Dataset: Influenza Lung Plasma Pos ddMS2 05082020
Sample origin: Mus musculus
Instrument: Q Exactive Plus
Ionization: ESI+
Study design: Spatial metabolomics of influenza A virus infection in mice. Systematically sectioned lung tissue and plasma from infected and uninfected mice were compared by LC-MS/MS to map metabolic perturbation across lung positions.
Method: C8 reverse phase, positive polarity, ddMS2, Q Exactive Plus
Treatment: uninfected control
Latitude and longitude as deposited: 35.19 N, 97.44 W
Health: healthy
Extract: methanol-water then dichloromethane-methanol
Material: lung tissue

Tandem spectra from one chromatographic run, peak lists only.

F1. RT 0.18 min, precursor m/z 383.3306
57.0708 (114), 67.0550 (153), 69.0707 (140), 79.0550 (111), 81.0706 (490), 83.0862 (114), 93.0705 (180), 95.0862 (360), 105.0705 (180), 107.0862 (150), 109.1018 (201), 119.0861 (126), 121.1017 (117), 133.1017 (120), 135.1173 (121), 145.1015 (116), 147.1172 (221), 157.1016 (112), 159.1174 (114), 161.1329 (130), 365.3210 (156), 383.3294 (999)

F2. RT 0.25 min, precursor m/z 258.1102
60.0817 (76), 86.0972 (170), 104.1077 (999), 125.0004 (225), 142.9390 (31), 184.0739 (96), 258.1107 (280)

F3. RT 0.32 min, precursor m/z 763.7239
164.9210 (587), 180.8950 (999), 196.8692 (37), 284.8709 (97), 300.8442 (199), 306.8523 (194), 311.9174 (54), 322.8263 (473), 327.8912 (78), 404.8198 (35), 420.7930 (177), 426.8039 (32), 431.8681 (40), 442.7741 (202), 447.8397 (89), 452.7350 (37), 540.7443 (122), 567.7888 (181)

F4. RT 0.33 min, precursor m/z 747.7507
164.9210 (999), 169.9860 (30), 180.8948 (93), 284.8701 (142), 306.8524 (451), 311.9180 (113), 322.8267 (31), 404.8192 (97), 420.7921 (47), 426.8015 (121), 431.8655 (80), 436.7588 (62), 524.7698 (71), 534.7258 (40), 551.8157 (172)

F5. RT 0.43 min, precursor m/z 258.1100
60.0817 (72), 86.0971 (165), 104.1076 (999), 125.0003 (205), 142.9391 (36), 184.0739 (105), 258.1106 (317)

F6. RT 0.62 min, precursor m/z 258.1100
60.0817 (80), 86.0971 (180), 98.9849 (31), 104.1077 (999), 125.0003 (213), 142.9389 (229), 184.0740 (113), 258.1106 (296)

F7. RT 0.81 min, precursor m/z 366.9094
81.0707 (48), 105.0707 (34), 251.9159 (64), 269.9266 (999), 287.9370 (246), 292.9429 (32)

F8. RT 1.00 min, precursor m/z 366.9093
57.0709 (30), 69.0707 (35), 69.8804 (65), 105.0705 (32), 131.0861 (32), 145.1019 (37), 251.9161 (66), 269.9265 (999), 287.9371 (270)

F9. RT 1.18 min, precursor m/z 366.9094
69.0710 (43), 81.0706 (56), 83.0863 (31), 93.0708 (43), 95.0865 (36), 145.1019 (37), 251.9163 (78), 269.8975 (42), 269.9267 (999), 287.9371 (296), 292.9426 (34)

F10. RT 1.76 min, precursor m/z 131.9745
69.0707 (49), 86.0609 (33), 86.0972 (999), 90.9042 (32), 99.0040 (154), 122.0198 (245)

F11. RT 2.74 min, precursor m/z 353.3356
85.0291 (999), 285.2064 (46), 353.3365 (505)

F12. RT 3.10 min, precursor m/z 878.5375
71.0738 (32), 86.0972 (313), 98.9848 (35), 104.1077 (35), 125.0003 (210), 184.0739 (999)

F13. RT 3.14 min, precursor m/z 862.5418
60.0816 (49), 71.0737 (32), 86.0972 (310), 98.9849 (34), 104.1076 (32), 125.0003 (206), 184.0739 (999)

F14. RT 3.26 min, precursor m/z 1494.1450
125.0002 (220), 184.0737 (999), 734.5699 (151), 760.5856 (146), 1494.1497 (200)

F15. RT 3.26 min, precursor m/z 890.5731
71.0737 (36), 86.0971 (314), 98.9848 (41), 104.1076 (31), 125.0003 (207), 184.0739 (999)

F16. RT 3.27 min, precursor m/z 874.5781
71.0737 (33), 86.0971 (297), 98.9848 (31), 104.1076 (31), 125.0003 (200), 184.0739 (999), 874.5801 (36)

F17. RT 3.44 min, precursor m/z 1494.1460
125.0002 (226), 184.0737 (999), 734.5700 (144), 760.5848 (148), 1494.1503 (194)

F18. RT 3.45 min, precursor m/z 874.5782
71.0737 (36), 86.0971 (307), 98.9848 (34), 125.0003 (206), 184.0739 (999)

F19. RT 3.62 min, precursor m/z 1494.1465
125.0003 (215), 184.0738 (999), 734.5703 (162), 760.5849 (161), 1494.1503 (213)

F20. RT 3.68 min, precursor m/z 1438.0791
125.0003 (215), 184.0739 (999), 704.5193 (100), 734.5704 (131), 1438.0946 (160)

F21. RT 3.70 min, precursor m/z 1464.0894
125.0003 (201), 184.0738 (999), 730.5386 (102), 734.5702 (100), 760.5847 (33), 1464.1078 (146)

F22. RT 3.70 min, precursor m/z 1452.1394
125.0003 (184), 184.0739 (999), 718.5756 (113), 734.5706 (129), 1452.1372 (152)

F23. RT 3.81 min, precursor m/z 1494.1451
125.0003 (226), 184.0739 (999), 734.5704 (145), 760.5851 (147), 1494.1514 (200)

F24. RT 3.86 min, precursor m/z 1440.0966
125.0002 (207), 184.0737 (999), 185.0772 (42), 706.5384 (124), 734.5690 (124), 1440.0986 (182)

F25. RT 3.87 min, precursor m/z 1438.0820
125.0002 (220), 184.0736 (999), 706.5382 (146), 732.5540 (151), 1438.0857 (156)

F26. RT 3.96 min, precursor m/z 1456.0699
125.0003 (214), 184.0740 (999), 706.5396 (40), 732.5553 (288)

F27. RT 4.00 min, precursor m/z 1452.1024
125.0003 (221), 184.0739 (999), 720.5579 (114), 732.5547 (120), 1452.1122 (188)

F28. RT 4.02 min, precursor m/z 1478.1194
125.0004 (226), 184.0739 (999), 720.5569 (63), 732.5558 (44), 746.5851 (38), 758.5705 (79), 1478.1284 (165)

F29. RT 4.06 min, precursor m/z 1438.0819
125.0003 (214), 184.0739 (999), 706.5389 (163), 732.5548 (167), 1438.0879 (190)

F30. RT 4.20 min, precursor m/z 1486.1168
125.0003 (201), 184.0739 (999), 185.0776 (37), 734.5698 (263)

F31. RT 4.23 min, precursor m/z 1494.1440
125.0001 (214), 184.0736 (999), 734.5693 (162), 760.5840 (165), 1494.1475 (214)

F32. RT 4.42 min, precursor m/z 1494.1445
125.0002 (220), 184.0737 (999), 734.5699 (135), 760.5844 (143), 1494.1477 (205)

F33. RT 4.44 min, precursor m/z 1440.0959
125.0003 (205), 184.0739 (999), 706.5383 (136), 734.5701 (137), 1440.1023 (174)

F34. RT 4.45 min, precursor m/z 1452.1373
125.0003 (216), 184.0739 (999), 718.5755 (110), 734.5695 (142), 1452.1337 (156)

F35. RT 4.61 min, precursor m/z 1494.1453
125.0003 (234), 184.0738 (999), 734.5701 (138), 760.5848 (133), 1494.1481 (214)

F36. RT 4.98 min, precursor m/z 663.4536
55.0299 (32), 57.0708 (459), 91.0549 (47), 147.1174 (68), 233.0371 (53), 251.0473 (154), 327.0786 (999), 383.1414 (683), 439.2043 (776), 495.2670 (591), 551.3303 (664), 607.3927 (625), 663.4554 (171)

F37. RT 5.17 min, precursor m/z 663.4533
57.0708 (505), 91.0549 (68), 147.1172 (72), 153.0703 (32), 233.0377 (39), 251.0472 (162), 327.0786 (999), 383.1414 (549), 439.2043 (635), 495.2672 (487), 551.3304 (539), 607.3926 (532), 663.4551 (152)

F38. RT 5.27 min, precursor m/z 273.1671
73.8922 (20), 255.1737 (24), 255.2505 (33), 273.1675 (999)

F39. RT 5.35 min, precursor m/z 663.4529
55.0297 (37), 57.0708 (516), 70.0383 (142), 91.0550 (87), 147.1172 (87), 233.0360 (31), 251.0473 (243), 311.8766 (35), 327.0786 (999), 383.1416 (744), 439.2047 (892), 454.1833 (36), 495.2669 (615), 509.9299 (43), 551.3298 (641), 551.4146 (35), 566.7894 (33), 607.3920 (619), 626.7682 (47), 663.4578 (216)

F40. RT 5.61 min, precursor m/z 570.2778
67.0549 (33), 88.0402 (34), 124.9379 (464), 142.9481 (143), 184.0737 (59), 385.2748 (34), 465.2365 (999), 483.2468 (679), 559.7614 (33), 570.2770 (303)

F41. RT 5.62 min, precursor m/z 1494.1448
125.0003 (212), 184.0739 (999), 734.5703 (147), 760.5846 (140), 1494.1503 (233)

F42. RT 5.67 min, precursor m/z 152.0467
78.9994 (91), 88.0048 (891), 97.0100 (186), 100.0146 (59), 111.0205 (999), 115.9644 (272), 116.9724 (43), 133.9748 (120), 138.9802 (68)

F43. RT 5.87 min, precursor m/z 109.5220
72.9378 (34), 77.9995 (145), 87.0048 (999), 96.0099 (100), 98.0142 (74)

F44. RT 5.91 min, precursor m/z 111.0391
78.9996 (47), 88.0050 (999), 97.0102 (498), 106.0155 (36)

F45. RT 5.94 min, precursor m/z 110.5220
72.9378 (49), 77.9996 (131), 78.9995 (43), 87.0048 (850), 88.0050 (999), 90.9484 (31), 96.0100 (102), 97.0102 (481), 99.0143 (45)

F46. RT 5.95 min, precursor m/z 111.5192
78.9997 (43), 88.0050 (999), 89.0027 (555), 97.0102 (515), 98.0079 (299), 100.0132 (34)

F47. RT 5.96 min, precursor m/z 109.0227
67.0551 (96), 70.9425 (33), 71.9410 (40), 74.9984 (74), 77.0019 (152), 81.0707 (43), 86.0071 (999), 89.0088 (51), 95.0124 (102), 98.0142 (310), 109.0231 (103)

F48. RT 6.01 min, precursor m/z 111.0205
56.9658 (34), 78.9996 (51), 87.0048 (121), 88.0050 (999), 97.0102 (541), 106.0154 (31), 111.0210 (39)

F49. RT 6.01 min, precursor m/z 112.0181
79.9975 (50), 88.0050 (75), 89.0027 (999), 98.0080 (596), 107.0130 (43), 112.0187 (71)

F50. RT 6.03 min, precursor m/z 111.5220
56.9657 (57), 78.9997 (52), 79.9972 (34), 88.0049 (999), 89.0027 (601), 97.0102 (516), 98.0079 (308), 100.0134 (33), 106.0156 (30)

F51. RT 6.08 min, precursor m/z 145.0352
62.9300 (389), 103.9562 (133), 121.9667 (999), 122.0198 (81)

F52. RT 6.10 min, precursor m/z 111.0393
56.9656 (38), 78.9995 (44), 87.0048 (120), 88.0049 (999), 97.0102 (520), 99.0142 (35)

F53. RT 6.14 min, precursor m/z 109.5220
72.9379 (30), 77.9995 (147), 87.0048 (999), 96.0100 (111)

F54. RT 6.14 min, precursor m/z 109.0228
70.9425 (34), 74.9983 (34), 77.0018 (162), 86.0071 (999), 95.0124 (114), 98.0141 (57), 109.0229 (34)

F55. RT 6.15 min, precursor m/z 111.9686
70.9426 (62), 79.9972 (50), 88.0049 (67), 89.0027 (999), 97.0103 (45), 98.0079 (491)

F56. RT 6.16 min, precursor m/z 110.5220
72.9379 (50), 77.9995 (136), 87.0048 (999), 88.0049 (170), 96.0100 (107), 97.0102 (81), 99.0143 (35)

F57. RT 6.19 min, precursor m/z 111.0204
56.9657 (47), 78.9995 (36), 87.0048 (230), 88.0049 (999), 97.0102 (538), 99.0140 (58), 111.0209 (35)

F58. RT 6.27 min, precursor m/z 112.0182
70.9426 (95), 79.9973 (54), 88.0050 (49), 89.0027 (999), 97.0103 (32), 98.0079 (553), 107.0132 (34)

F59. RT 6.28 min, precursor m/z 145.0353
62.9300 (334), 99.0447 (41), 103.9562 (128), 121.9667 (999), 122.0197 (209)

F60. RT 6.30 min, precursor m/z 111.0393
56.9657 (37), 78.9994 (52), 87.0048 (140), 88.0049 (999), 97.0102 (548)

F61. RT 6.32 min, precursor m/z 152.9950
70.9426 (730), 79.0550 (42), 83.0498 (120), 88.9530 (212), 89.0026 (42), 93.0706 (48), 110.0355 (44), 111.9689 (999), 129.9793 (258), 152.9954 (69)

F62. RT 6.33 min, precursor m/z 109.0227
70.9426 (30), 74.9983 (51), 77.0018 (135), 86.0071 (999), 95.0123 (113), 98.0139 (52)

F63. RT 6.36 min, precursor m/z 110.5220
72.9378 (50), 77.9995 (151), 87.0047 (999), 88.0049 (202), 90.9484 (32), 96.0100 (107), 97.0102 (100)
